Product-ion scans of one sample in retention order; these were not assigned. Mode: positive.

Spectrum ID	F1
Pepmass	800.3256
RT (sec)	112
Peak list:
280.096(100.0)
540.212(23.4)
345.075(16.3)
540.714(14.8)
410.155(10.4)
363.085(6.4)
281.098(6.2)
541.215(5.5)
410.657(4.5)
605.191(4.4)

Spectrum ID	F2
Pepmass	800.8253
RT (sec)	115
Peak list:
280.097(100.0)
540.211(24.8)
540.714(15.2)
410.154(9.4)
281.100(6.2)
283.105(5.7)
541.215(5.6)
410.655(5.2)
345.076(4.0)

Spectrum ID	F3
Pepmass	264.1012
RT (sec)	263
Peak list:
264.102(100.0)
160.052(10.6)
120.081(10.3)
118.039(9.5)
91.054(6.5)

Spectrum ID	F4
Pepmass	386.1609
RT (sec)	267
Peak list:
264.102(100.0)
283.075(10.7)
301.087(10.6)
265.105(8.9)
120.080(8.1)
245.130(6.9)
319.097(5.5)

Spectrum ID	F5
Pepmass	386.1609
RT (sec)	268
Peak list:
264.102(100.0)
283.075(15.9)
301.089(10.7)
245.130(9.4)
120.080(5.8)
201.138(4.2)

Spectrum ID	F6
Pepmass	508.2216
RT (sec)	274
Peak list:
267.110(100.0)
264.102(48.7)
386.162(4.3)
245.127(3.3)

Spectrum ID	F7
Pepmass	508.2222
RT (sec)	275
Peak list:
267.110(100.0)
264.102(32.4)
268.114(3.2)

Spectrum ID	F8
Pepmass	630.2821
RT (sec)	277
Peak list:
264.101(100.0)
386.162(25.3)
386.664(11.7)
265.103(6.4)

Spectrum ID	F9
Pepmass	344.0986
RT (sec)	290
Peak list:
344.098(100.0)
139.084(90.5)
196.094(41.0)

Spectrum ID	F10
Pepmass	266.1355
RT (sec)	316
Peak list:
266.136(100.0)
206.083(7.1)
219.091(5.0)

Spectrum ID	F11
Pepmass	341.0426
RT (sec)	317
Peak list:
341.044(100.0)
339.045(50.9)
325.012(49.2)
123.066(30.7)
323.014(26.3)
216.099(11.5)
326.017(11.5)
324.018(9.8)
231.088(9.4)
215.093(9.2)
297.017(6.0)
188.105(5.0)
245.103(3.8)
244.095(3.7)
124.070(3.6)
187.099(2.8)

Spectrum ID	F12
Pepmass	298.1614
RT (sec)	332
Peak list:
298.162(100.0)
130.065(33.4)

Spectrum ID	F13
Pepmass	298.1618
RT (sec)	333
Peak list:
298.162(100.0)
130.064(30.6)

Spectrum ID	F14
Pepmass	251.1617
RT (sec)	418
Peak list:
144.081(100.0)
118.065(67.7)
172.075(55.8)
91.055(19.2)

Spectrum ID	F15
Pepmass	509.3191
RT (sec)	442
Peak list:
282.167(100.0)
250.141(25.7)
283.171(12.6)
251.146(3.3)

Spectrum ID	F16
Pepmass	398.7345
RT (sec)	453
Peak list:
285.159(100.0)
214.091(24.7)
205.086(22.0)
266.105(15.9)
221.099(13.8)
398.735(12.7)
284.117(12.3)
294.164(11.8)
202.090(8.1)
126.054(6.5)
302.128(6.2)
212.093(6.1)
276.153(6.0)
286.163(5.9)
193.086(5.7)
184.080(5.4)
260.140(5.1)
200.092(4.3)
102.054(3.8)
119.049(3.5)
144.065(3.1)

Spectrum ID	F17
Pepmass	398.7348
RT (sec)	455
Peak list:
285.159(100.0)
205.086(24.1)
214.090(19.9)
398.734(15.8)
266.105(14.9)
294.164(14.1)
221.098(11.3)
284.117(9.9)
119.049(8.7)
184.081(6.9)
276.155(6.7)
302.128(6.1)
202.092(5.6)
126.055(5.5)
200.093(5.1)
212.094(4.6)

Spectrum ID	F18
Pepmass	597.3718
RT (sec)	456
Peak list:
326.193(100.0)
294.167(75.3)
327.197(15.3)
295.171(11.6)

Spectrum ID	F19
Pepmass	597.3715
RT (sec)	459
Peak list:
326.193(100.0)
294.167(78.8)
327.197(15.5)
295.171(11.7)

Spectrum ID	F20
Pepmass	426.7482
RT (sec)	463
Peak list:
291.159(100.0)
227.098(27.9)
163.039(16.9)
172.044(15.4)
218.094(12.8)
236.104(10.4)
426.747(9.4)
182.012(7.9)
292.161(6.6)
126.055(3.5)
200.022(3.3)
228.094(3.2)
282.153(3.2)
151.039(3.1)

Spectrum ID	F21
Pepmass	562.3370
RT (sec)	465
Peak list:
294.167(100.0)
291.159(41.2)
426.748(13.7)
295.171(7.6)
227.099(7.0)
427.249(6.0)

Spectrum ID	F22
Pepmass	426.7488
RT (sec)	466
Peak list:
291.159(100.0)
227.099(36.5)
172.044(18.4)
218.093(17.8)
163.039(16.9)
236.104(13.9)
182.013(10.2)
200.022(7.2)
426.747(6.4)
126.055(5.5)

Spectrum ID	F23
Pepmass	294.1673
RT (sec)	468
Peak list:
294.167(100.0)
249.137(2.5)

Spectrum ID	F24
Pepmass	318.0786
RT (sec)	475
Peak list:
318.078(100.0)
283.110(14.0)
282.102(12.1)
284.114(2.9)

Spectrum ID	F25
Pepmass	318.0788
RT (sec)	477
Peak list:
318.079(100.0)
283.109(14.4)
282.102(10.9)
284.112(2.4)
201.022(1.6)

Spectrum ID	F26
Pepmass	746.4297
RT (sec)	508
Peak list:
264.135(100.0)
265.139(14.2)
505.281(12.8)
506.286(3.6)

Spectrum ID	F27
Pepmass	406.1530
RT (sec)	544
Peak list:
105.070(100.0)
121.064(35.1)
346.123(23.6)
286.094(19.2)
98.975(9.9)
124.992(8.8)
185.011(8.4)

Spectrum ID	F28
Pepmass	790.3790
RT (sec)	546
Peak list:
409.162(100.0)
105.070(41.9)
387.180(27.4)
121.064(17.1)
404.207(10.3)
388.185(9.1)
267.122(7.5)
147.064(6.3)
226.069(5.0)
405.209(4.8)
106.073(3.3)
129.053(3.2)

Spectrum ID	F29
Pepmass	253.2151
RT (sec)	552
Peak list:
184.075(100.0)
173.083(49.9)
198.091(34.3)
186.091(12.2)
199.099(11.9)
200.106(9.1)
144.080(8.8)
212.107(4.1)
172.075(3.5)

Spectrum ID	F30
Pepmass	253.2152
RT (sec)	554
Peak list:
184.075(100.0)
173.083(46.8)
198.091(34.4)
199.098(11.8)
186.091(9.7)
144.080(8.8)
200.106(6.9)
212.107(4.5)
172.075(4.0)

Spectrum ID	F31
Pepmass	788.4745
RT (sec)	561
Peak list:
278.151(100.0)
279.154(16.3)
533.312(15.1)
534.316(5.6)

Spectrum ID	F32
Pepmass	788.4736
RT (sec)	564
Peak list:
278.151(100.0)
279.154(16.4)
533.313(14.1)
534.316(6.5)
296.161(3.2)

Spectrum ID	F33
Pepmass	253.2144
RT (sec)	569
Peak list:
173.083(100.0)
184.075(34.4)
198.090(25.5)
144.080(24.6)
186.091(15.8)
172.075(10.0)
212.106(8.3)
200.106(5.5)
130.064(5.0)
174.090(4.0)
199.098(3.6)
145.088(3.5)
187.098(3.4)

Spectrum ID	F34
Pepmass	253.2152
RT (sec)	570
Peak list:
173.083(100.0)
184.075(32.6)
198.090(24.5)
144.080(23.4)
186.090(15.3)
172.075(9.7)
212.106(7.6)
200.106(5.0)
130.064(4.7)
174.090(3.9)
145.088(3.5)
199.098(3.3)
187.098(3.1)

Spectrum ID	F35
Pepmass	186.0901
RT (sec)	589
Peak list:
186.090(100.0)
143.072(13.0)
130.064(11.5)
184.075(5.4)
158.095(4.7)
103.052(3.5)

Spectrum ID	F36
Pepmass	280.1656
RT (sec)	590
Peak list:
280.166(100.0)
266.061(7.6)

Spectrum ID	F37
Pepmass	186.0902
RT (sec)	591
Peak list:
186.091(100.0)
130.064(11.1)
143.072(10.9)
184.074(4.7)

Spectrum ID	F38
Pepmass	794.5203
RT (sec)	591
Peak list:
280.166(100.0)
281.169(16.9)
537.343(15.0)
538.346(5.7)
298.177(3.6)

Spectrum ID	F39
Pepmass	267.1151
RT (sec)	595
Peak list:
159.068(100.0)
224.237(35.3)
172.075(24.2)
119.049(18.8)
184.075(16.6)
198.090(9.8)
199.098(7.0)
173.083(6.3)

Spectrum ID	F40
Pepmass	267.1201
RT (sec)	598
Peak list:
159.067(100.0)
172.075(24.8)
184.075(12.6)
198.091(11.9)
186.091(5.9)
158.059(5.5)
199.099(5.5)
185.083(5.3)
173.083(4.8)
160.075(4.6)

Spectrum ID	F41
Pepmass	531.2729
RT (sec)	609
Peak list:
119.085(100.0)
133.064(13.1)
120.088(10.4)
531.272(7.8)
263.128(4.9)
91.054(3.5)
135.080(3.2)

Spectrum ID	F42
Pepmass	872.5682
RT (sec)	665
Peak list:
306.183(100.0)
307.186(19.5)
589.377(18.0)
590.380(7.0)
324.194(3.9)

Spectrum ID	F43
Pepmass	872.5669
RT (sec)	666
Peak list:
306.183(100.0)
307.186(18.4)
589.376(17.7)
590.381(6.7)
324.194(3.2)

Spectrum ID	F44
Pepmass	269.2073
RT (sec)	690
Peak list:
269.208(100.0)
159.069(9.4)
173.083(4.8)

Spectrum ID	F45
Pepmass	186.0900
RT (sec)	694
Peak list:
186.091(100.0)
130.064(11.6)
143.072(9.8)
184.075(7.5)
158.097(3.5)
144.079(3.3)
103.054(3.2)

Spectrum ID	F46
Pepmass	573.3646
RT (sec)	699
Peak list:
298.177(100.0)
286.216(44.4)
299.181(16.0)
287.219(13.3)

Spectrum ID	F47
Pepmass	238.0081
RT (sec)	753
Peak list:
210.014(100.0)
212.010(32.4)
194.990(30.4)
193.982(21.7)
177.033(17.4)
211.015(10.4)
160.021(9.5)
196.987(7.3)
208.078(5.9)
151.017(5.3)

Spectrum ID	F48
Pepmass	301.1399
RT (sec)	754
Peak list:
301.140(100.0)
173.083(7.1)
186.090(1.9)
260.200(1.2)
174.087(1.1)
187.099(1.0)
279.055(1.0)

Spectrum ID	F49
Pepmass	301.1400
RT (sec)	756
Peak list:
301.140(100.0)
173.082(9.6)
186.090(3.2)

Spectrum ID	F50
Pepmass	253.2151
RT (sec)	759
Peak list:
173.083(100.0)
184.075(30.7)
198.091(13.0)
144.079(13.0)
186.090(8.5)
172.075(8.5)

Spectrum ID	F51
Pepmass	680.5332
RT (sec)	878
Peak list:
353.266(100.0)
350.257(70.2)
515.395(31.0)
350.759(29.8)
515.897(21.7)
354.269(15.6)
115.086(14.5)
231.143(13.0)
351.260(7.7)
516.398(7.2)
351.300(6.2)
369.311(5.4)
352.285(3.7)

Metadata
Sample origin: Burkholderia
Mass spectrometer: impact
Extract: ethyl acetate
Medium: LB
Time: 48 h
Study: Burkholderia trimethoprim LB
Keywords: Burkholderia, Trimethoprim
